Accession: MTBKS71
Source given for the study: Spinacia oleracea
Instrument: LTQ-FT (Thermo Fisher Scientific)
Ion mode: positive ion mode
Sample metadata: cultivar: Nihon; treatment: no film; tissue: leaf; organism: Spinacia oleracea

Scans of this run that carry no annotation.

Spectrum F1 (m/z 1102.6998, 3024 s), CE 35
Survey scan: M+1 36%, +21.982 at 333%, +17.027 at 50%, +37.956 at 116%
1) 339.117=51
2) 392.311=36
3) 485.228=223
4) 486.185=236
5) 487.111=69
6) 504.372=55
7) 536.288=34
8) 607.270=71
9) 608.371=77
10) 647.118=202
11) 648.235=281
12) 665.271=755
13) 666.314=1000
14) 746.270=35
15) 874.610=64
16) 892.250=90
17) 893.285=73
18) 971.288=40
19) 989.373=111
20) 1043.284=33
21) 1044.303=320
22) 1084.467=345

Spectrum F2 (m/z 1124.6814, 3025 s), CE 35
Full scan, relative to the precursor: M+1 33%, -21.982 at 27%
1) 864.452=37
2) 994.537=48
3) 995.481=80
4) 1038.554=67
5) 1065.569=479
6) 1066.568=1000
7) 1067.594=59
8) 1096.602=34
9) 1105.636=141
10) 1106.580=242

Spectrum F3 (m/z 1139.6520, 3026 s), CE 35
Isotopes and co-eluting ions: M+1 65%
1) 1010.490=49
2) 1053.494=48
3) 1081.487=1000
4) 1082.526=84
5) 1111.490=33
6) 1121.541=381
7) 1122.542=35

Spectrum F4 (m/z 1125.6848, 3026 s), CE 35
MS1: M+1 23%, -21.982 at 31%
1) 865.484=33
2) 995.519=74
3) 996.491=80
4) 1038.629=40
5) 1039.574=71
6) 1065.940=149
7) 1066.735=854
8) 1067.582=1000
9) 1068.595=56
10) 1097.527=41
11) 1106.551=183
12) 1107.555=337

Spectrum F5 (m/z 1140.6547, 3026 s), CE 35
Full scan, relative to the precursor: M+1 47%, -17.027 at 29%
1) 1010.479=38
2) 1011.467=43
3) 1053.726=33
4) 1054.611=45
5) 1081.559=674
6) 1082.481=1000
7) 1083.526=51
8) 1121.570=244
9) 1122.531=430

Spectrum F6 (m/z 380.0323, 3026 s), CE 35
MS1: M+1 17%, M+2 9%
1) 309.980=109
2) 310.992=364
3) 311.941=1000

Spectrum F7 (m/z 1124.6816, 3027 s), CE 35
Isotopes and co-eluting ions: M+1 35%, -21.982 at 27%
1) 864.484=31
2) 994.624=44
3) 995.550=73
4) 1038.545=49
5) 1065.527=382
6) 1066.555=1000
7) 1067.503=60
8) 1096.580=32
9) 1105.579=85
10) 1106.548=261

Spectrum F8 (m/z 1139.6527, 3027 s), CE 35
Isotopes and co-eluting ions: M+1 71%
1) 1010.522=42
2) 1053.533=43
3) 1081.502=1000
4) 1082.582=82
5) 1121.509=366
6) 1122.613=38

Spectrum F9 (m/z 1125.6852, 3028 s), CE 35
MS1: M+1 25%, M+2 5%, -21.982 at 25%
1) 864.528=30
2) 865.539=38
3) 995.675=49
4) 996.556=96
5) 1039.552=75
6) 1065.835=73
7) 1066.686=423
8) 1067.583=1000
9) 1068.571=57
10) 1097.617=40
11) 1106.779=94
12) 1107.562=277

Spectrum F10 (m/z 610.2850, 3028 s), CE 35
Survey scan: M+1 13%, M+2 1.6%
1) 195.106=157
2) 224.168=32
3) 236.174=88
4) 365.239=146
5) 366.211=57
6) 368.204=83
7) 397.176=961
8) 398.217=253
9) 436.119=125
10) 448.200=1000
11) 449.183=249
12) 577.209=240
13) 578.217=82
14) 592.250=33

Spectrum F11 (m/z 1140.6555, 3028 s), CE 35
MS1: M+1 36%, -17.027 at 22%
1) 1010.628=51
2) 1011.598=54
3) 1054.510=44
4) 1081.656=642
5) 1082.521=1000
6) 1083.579=75
7) 1121.636=226
8) 1122.559=410

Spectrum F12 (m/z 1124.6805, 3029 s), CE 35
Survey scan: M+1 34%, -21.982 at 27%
1) 994.519=37
2) 995.516=97
3) 1038.538=62
4) 1065.580=352
5) 1066.565=1000
6) 1067.558=73
7) 1105.559=64
8) 1106.553=269

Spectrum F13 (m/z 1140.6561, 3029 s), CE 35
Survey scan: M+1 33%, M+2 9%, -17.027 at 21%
1) 1010.487=31
2) 1011.480=56
3) 1054.532=43
4) 1081.585=676
5) 1082.499=1000
6) 1083.498=48
7) 1121.568=234
8) 1122.508=401

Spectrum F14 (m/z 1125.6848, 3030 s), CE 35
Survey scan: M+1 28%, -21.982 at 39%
1) 995.728=37
2) 996.585=63
3) 1039.623=52
4) 1065.696=34
5) 1066.696=290
6) 1067.592=1000
7) 1068.648=50
8) 1097.536=30
9) 1106.483=35
10) 1107.548=273

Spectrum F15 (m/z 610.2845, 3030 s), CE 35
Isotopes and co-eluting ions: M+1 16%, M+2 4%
1) 174.098=34
2) 192.151=31
3) 195.095=168
4) 224.163=35
5) 236.183=82
6) 348.133=33
7) 365.213=140
8) 366.339=44
9) 368.151=112
10) 397.224=924
11) 398.285=240
12) 434.225=36
13) 436.080=130
14) 448.193=1000
15) 449.266=253
16) 577.204=202
17) 578.208=96
18) 592.182=36

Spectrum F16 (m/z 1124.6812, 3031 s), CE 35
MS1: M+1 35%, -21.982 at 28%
1) 864.444=32
2) 994.556=35
3) 995.552=80
4) 1038.561=58
5) 1065.578=362
6) 1066.566=1000
7) 1067.533=74
8) 1096.583=33
9) 1105.661=98
10) 1106.592=232

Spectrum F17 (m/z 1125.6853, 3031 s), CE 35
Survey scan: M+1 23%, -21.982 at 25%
1) 864.447=45
2) 995.569=89
3) 996.558=74
4) 1038.506=68
5) 1039.623=59
6) 1066.562=1000
7) 1067.560=951
8) 1068.544=40
9) 1096.575=34
10) 1097.659=31
11) 1106.581=245
12) 1107.606=265

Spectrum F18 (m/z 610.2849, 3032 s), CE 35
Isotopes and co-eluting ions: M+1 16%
1) 174.136=36
2) 195.136=177
3) 236.189=86
4) 365.231=132
5) 366.223=53
6) 368.206=109
7) 397.221=918
8) 398.232=237
9) 436.098=122
10) 448.209=1000
11) 449.261=245
12) 577.222=221
13) 578.339=91
14) 592.201=34

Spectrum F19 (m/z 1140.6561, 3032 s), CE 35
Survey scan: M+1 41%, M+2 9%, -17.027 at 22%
1) 1011.463=38
2) 1054.579=43
3) 1081.486=327
4) 1082.471=1000
5) 1083.682=50
6) 1121.685=135
7) 1122.531=348

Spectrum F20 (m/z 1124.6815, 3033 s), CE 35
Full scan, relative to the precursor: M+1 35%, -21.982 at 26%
1) 863.522=32
2) 864.459=31
3) 994.509=72
4) 995.542=87
5) 1037.533=34
6) 1038.536=59
7) 1065.566=692
8) 1066.545=1000
9) 1067.527=66
10) 1096.679=37
11) 1105.544=156
12) 1106.582=266

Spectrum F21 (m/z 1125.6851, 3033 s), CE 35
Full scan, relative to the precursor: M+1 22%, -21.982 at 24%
1) 864.458=31
2) 995.592=61
3) 996.569=83
4) 1038.689=40
5) 1039.652=57
6) 1065.589=67
7) 1066.552=799
8) 1067.540=1000
9) 1068.659=36
10) 1097.571=34
11) 1106.583=177
12) 1107.548=280

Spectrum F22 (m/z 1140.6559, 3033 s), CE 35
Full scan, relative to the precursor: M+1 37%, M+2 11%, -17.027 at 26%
1) 1010.526=30
2) 1011.520=54
3) 1054.579=52
4) 1081.495=388
5) 1082.491=1000
6) 1083.658=65
7) 1121.682=144
8) 1122.569=372

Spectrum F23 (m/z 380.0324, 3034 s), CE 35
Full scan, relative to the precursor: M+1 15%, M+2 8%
1) 310.011=73
2) 310.987=240
3) 311.977=1000

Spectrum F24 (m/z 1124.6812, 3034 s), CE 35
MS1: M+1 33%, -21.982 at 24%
1) 864.473=37
2) 994.529=65
3) 995.522=79
4) 1037.565=44
5) 1038.517=66
6) 1065.581=664
7) 1066.546=1000
8) 1067.524=73
9) 1096.662=39
10) 1105.530=153
11) 1106.538=257

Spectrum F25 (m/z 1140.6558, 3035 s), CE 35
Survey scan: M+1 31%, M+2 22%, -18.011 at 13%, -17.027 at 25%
1) 1011.472=51
2) 1054.608=50
3) 1081.501=490
4) 1082.485=1000
5) 1083.543=49
6) 1121.545=164
7) 1122.552=386

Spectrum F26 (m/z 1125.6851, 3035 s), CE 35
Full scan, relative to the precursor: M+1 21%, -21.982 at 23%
1) 995.586=46
2) 996.502=72
3) 1039.588=61
4) 1066.540=521
5) 1067.546=1000
6) 1068.604=44
7) 1097.573=38
8) 1106.584=107
9) 1107.579=286

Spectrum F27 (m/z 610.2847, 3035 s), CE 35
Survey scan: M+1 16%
1) 195.073=186
2) 224.167=32
3) 236.234=81
4) 365.162=142
5) 366.189=47
6) 368.104=108
7) 397.187=950
8) 398.261=271
9) 436.129=121
10) 448.208=1000
11) 449.204=251
12) 577.238=208
13) 578.333=92
14) 592.169=31

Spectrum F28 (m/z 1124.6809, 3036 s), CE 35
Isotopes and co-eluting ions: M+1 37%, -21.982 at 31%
1) 995.481=89
2) 1038.535=55
3) 1065.579=262
4) 1066.569=1000
5) 1067.629=58
6) 1096.668=43
7) 1105.809=86
8) 1106.634=255

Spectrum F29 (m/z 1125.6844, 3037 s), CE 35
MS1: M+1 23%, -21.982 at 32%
1) 864.486=38
2) 995.455=81
3) 996.566=85
4) 1038.647=45
5) 1039.520=66
6) 1066.498=853
7) 1067.542=1000
8) 1068.637=38
9) 1097.520=39
10) 1106.524=197
11) 1107.576=247

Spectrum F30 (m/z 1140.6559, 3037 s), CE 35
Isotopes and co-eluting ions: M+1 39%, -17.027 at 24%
1) 1011.488=51
2) 1054.551=38
3) 1081.656=252
4) 1082.535=1000
5) 1083.522=59
6) 1112.500=32
7) 1121.673=81
8) 1122.530=393
9) 1123.643=39

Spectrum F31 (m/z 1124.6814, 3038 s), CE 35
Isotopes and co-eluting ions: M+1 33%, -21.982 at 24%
1) 864.372=31
2) 994.718=33
3) 995.519=82
4) 1038.601=75
5) 1065.717=305
6) 1066.552=1000
7) 1067.570=101
8) 1096.635=38
9) 1105.788=48
10) 1106.576=292

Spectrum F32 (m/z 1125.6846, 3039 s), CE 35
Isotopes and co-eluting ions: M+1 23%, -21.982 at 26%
1) 864.488=42
2) 995.617=96
3) 996.568=65
4) 1038.626=64
5) 1039.554=50
6) 1066.058=231
7) 1066.679=1000
8) 1067.532=745
9) 1096.552=36
10) 1106.557=293
11) 1107.558=217

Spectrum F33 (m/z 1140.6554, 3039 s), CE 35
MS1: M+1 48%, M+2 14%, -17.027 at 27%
1) 1010.479=33
2) 1011.601=56
3) 1054.528=49
4) 1081.501=781
5) 1082.510=1000
6) 1083.584=57
7) 1121.540=272
8) 1122.519=428

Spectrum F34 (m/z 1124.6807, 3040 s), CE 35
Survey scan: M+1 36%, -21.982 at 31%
1) 864.527=37
2) 994.469=46
3) 995.533=89
4) 1038.530=65
5) 1065.568=471
6) 1066.540=1000
7) 1067.630=64
8) 1105.562=97
9) 1106.559=264

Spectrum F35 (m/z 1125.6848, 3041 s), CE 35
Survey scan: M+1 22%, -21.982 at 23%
1) 864.422=41
2) 865.514=41
3) 995.548=77
4) 996.584=92
5) 1038.703=49
6) 1039.584=63
7) 1065.975=130
8) 1066.755=771
9) 1067.589=1000
10) 1068.622=57
11) 1097.548=47
12) 1106.536=151
13) 1107.581=328

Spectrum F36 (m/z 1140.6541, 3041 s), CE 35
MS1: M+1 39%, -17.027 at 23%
1) 1011.497=47
2) 1054.580=40
3) 1081.644=642
4) 1082.532=1000
5) 1083.585=56
6) 1121.629=181
7) 1122.569=417

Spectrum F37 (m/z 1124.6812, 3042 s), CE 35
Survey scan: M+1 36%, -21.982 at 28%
1) 864.569=31
2) 994.539=57
3) 995.523=73
4) 1038.493=66
5) 1065.554=538
6) 1066.551=1000
7) 1067.602=73
8) 1096.584=39
9) 1105.553=126
10) 1106.565=262

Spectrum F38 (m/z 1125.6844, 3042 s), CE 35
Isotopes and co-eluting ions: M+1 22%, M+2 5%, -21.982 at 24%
1) 864.404=34
2) 995.571=61
3) 996.534=98
4) 1038.623=44
5) 1039.625=68
6) 1065.993=129
7) 1066.773=841
8) 1067.587=1000
9) 1068.678=54
10) 1097.542=46
11) 1106.522=153
12) 1107.546=307

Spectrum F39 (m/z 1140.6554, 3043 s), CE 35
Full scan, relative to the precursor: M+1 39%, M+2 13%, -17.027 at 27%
1) 1010.516=40
2) 1011.497=47
3) 1053.474=31
4) 1054.478=41
5) 1081.562=757
6) 1082.498=1000
7) 1083.572=47
8) 1112.594=30
9) 1121.517=258
10) 1122.519=379

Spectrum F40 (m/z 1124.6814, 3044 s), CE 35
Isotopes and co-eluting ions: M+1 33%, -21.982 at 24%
1) 863.424=30
2) 994.494=57
3) 995.546=71
4) 1037.696=43
5) 1038.634=53
6) 1065.527=605
7) 1066.509=1000
8) 1067.550=78
9) 1096.604=30
10) 1105.584=144
11) 1106.554=253

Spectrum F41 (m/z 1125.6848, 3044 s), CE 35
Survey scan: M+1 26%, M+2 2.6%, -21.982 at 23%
1) 995.642=37
2) 996.546=83
3) 1039.538=65
4) 1065.966=81
5) 1066.723=399
6) 1067.563=1000
7) 1068.540=47
8) 1097.605=38
9) 1106.507=68
10) 1107.525=289

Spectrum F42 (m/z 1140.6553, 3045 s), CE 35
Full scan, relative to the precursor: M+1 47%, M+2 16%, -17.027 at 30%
1) 1010.511=42
2) 1011.521=46
3) 1053.525=39
4) 1054.510=45
5) 1081.549=751
6) 1082.519=1000
7) 1083.487=56
8) 1121.477=260
9) 1122.491=396

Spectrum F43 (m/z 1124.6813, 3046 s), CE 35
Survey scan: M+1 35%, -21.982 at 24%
1) 864.509=32
2) 994.619=49
3) 995.586=99
4) 1038.578=71
5) 1065.758=527
6) 1066.590=1000
7) 1067.520=66
8) 1096.528=31
9) 1105.674=113
10) 1106.584=291

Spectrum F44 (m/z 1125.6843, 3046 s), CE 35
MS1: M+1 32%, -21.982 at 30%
1) 865.452=32
2) 995.571=61
3) 996.514=88
4) 1038.658=36
5) 1039.604=62
6) 1065.656=49
7) 1066.717=743
8) 1067.594=1000
9) 1068.605=66
10) 1097.621=43
11) 1106.572=125
12) 1107.562=316

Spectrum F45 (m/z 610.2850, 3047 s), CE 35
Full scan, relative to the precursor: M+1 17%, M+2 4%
1) 195.088=178
2) 236.172=90
3) 365.254=136
4) 366.236=56
5) 368.159=101
6) 397.260=1000
7) 398.259=219
8) 434.183=31
9) 436.059=149
10) 448.163=988
11) 449.209=258
12) 577.196=233
13) 578.261=87
14) 592.291=31

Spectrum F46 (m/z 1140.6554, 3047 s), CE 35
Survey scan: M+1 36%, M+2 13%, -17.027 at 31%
1) 1010.473=38
2) 1011.535=55
3) 1054.538=44
4) 1081.550=701
5) 1082.514=1000
6) 1083.539=66
7) 1121.616=244
8) 1122.585=409

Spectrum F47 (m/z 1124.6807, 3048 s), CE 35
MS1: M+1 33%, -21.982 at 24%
1) 864.518=37
2) 994.569=33
3) 995.567=80
4) 1038.583=64
5) 1065.550=441
6) 1066.547=1000
7) 1067.594=55
8) 1096.545=32
9) 1105.623=94
10) 1106.602=271

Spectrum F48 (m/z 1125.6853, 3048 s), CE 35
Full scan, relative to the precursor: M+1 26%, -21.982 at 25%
1) 864.482=41
2) 995.559=92
3) 996.554=73
4) 1038.593=56
5) 1039.546=57
6) 1065.967=160
7) 1066.651=1000
8) 1067.539=859
9) 1096.540=40
10) 1097.690=31
11) 1106.582=248
12) 1107.563=224

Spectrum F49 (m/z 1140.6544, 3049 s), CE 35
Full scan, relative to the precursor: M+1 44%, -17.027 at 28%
1) 1010.492=50
2) 1011.511=50
3) 1053.529=39
4) 1054.558=49
5) 1081.539=951
6) 1082.517=1000
7) 1083.664=37
8) 1121.511=333
9) 1122.549=414

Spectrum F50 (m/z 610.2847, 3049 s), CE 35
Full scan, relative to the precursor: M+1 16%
1) 174.185=35
2) 195.105=178
3) 224.270=35
4) 236.109=106
5) 365.200=136
6) 366.242=39
7) 368.174=129
8) 369.254=31
9) 397.187=916
10) 398.187=243
11) 434.293=34
12) 436.141=135
13) 448.204=1000
14) 449.188=234
15) 577.271=213
16) 578.231=83
17) 592.203=38

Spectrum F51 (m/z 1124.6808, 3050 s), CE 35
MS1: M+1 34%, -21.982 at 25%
1) 864.583=30
2) 994.520=35
3) 995.511=73
4) 1038.550=61
5) 1065.581=377
6) 1066.540=1000
7) 1067.536=62
8) 1096.583=35
9) 1105.683=100
10) 1106.554=239

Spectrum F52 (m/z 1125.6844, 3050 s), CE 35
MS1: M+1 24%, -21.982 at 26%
1) 865.453=37
2) 996.584=64
3) 1039.592=57
4) 1066.400=140
5) 1067.527=1000
6) 1068.624=65
7) 1097.600=41
8) 1107.598=276

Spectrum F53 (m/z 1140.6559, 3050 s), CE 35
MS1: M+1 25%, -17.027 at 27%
1) 1011.513=47
2) 1054.545=48
3) 1081.564=405
4) 1082.497=1000
5) 1083.630=75
6) 1121.508=129
7) 1122.549=450

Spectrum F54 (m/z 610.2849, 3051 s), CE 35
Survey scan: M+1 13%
1) 195.062=177
2) 236.098=95
3) 365.158=131
4) 366.238=49
5) 368.130=109
6) 397.218=965
7) 398.273=223
8) 434.275=31
9) 436.198=104
10) 437.136=36
11) 448.206=1000
12) 449.198=233
13) 577.233=244
14) 578.194=81

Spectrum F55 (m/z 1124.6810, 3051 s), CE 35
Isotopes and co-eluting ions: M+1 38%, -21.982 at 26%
1) 864.418=39
2) 994.533=49
3) 995.515=90
4) 1038.556=63
5) 1065.539=423
6) 1066.553=1000
7) 1067.568=64
8) 1096.619=34
9) 1105.738=119
10) 1106.644=231

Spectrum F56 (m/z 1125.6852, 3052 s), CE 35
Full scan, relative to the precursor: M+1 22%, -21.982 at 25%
1) 864.418=34
2) 865.481=32
3) 995.512=59
4) 996.567=71
5) 1038.601=39
6) 1039.605=68
7) 1066.548=743
8) 1067.535=1000
9) 1068.586=45
10) 1097.549=40
11) 1106.703=169
12) 1107.617=235

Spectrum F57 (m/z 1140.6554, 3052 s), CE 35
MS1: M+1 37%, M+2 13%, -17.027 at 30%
1) 1010.473=41
2) 1011.515=57
3) 1054.461=55
4) 1081.611=788
5) 1082.537=1000
6) 1083.567=60
7) 1121.561=243
8) 1122.538=454

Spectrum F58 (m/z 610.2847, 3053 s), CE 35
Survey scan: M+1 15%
1) 174.092=35
2) 195.114=171
3) 236.251=78
4) 365.268=137
5) 366.176=44
6) 368.144=109
7) 397.237=961
8) 398.225=232
9) 436.176=111
10) 448.187=1000
11) 449.195=242
12) 577.244=226
13) 578.261=87
14) 592.258=37

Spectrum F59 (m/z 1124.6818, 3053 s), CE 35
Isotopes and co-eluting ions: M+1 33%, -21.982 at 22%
1) 864.355=31
2) 994.804=36
3) 995.591=79
4) 1038.587=52
5) 1065.497=317
6) 1066.505=1000
7) 1067.516=86
8) 1096.600=40
9) 1105.672=84
10) 1106.593=232

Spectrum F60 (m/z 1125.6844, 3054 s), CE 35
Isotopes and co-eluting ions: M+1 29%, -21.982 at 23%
1) 865.490=30
2) 995.755=48
3) 996.602=83
4) 1039.518=78
5) 1066.059=87
6) 1066.839=457
7) 1067.594=1000
8) 1068.637=72
9) 1097.646=42
10) 1106.659=106
11) 1107.588=296

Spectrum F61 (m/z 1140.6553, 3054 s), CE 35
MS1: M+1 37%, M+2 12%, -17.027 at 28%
1) 1011.500=48
2) 1054.509=38
3) 1081.504=516
4) 1082.477=1000
5) 1083.458=66
6) 1121.527=173
7) 1122.528=429

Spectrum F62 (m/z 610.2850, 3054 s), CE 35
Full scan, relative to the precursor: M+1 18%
1) 174.097=33
2) 195.103=162
3) 236.200=95
4) 365.236=132
5) 366.239=51
6) 368.114=111
7) 397.203=933
8) 398.190=225
9) 436.094=139
10) 448.213=1000
11) 449.204=245
12) 577.207=198
13) 578.276=77
14) 592.201=33

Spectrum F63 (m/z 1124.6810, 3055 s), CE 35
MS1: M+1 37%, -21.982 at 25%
1) 864.499=43
2) 994.532=59
3) 995.551=82
4) 1037.574=38
5) 1038.539=57
6) 1065.543=603
7) 1066.537=1000
8) 1067.542=57
9) 1096.591=35
10) 1105.704=156
11) 1106.633=246
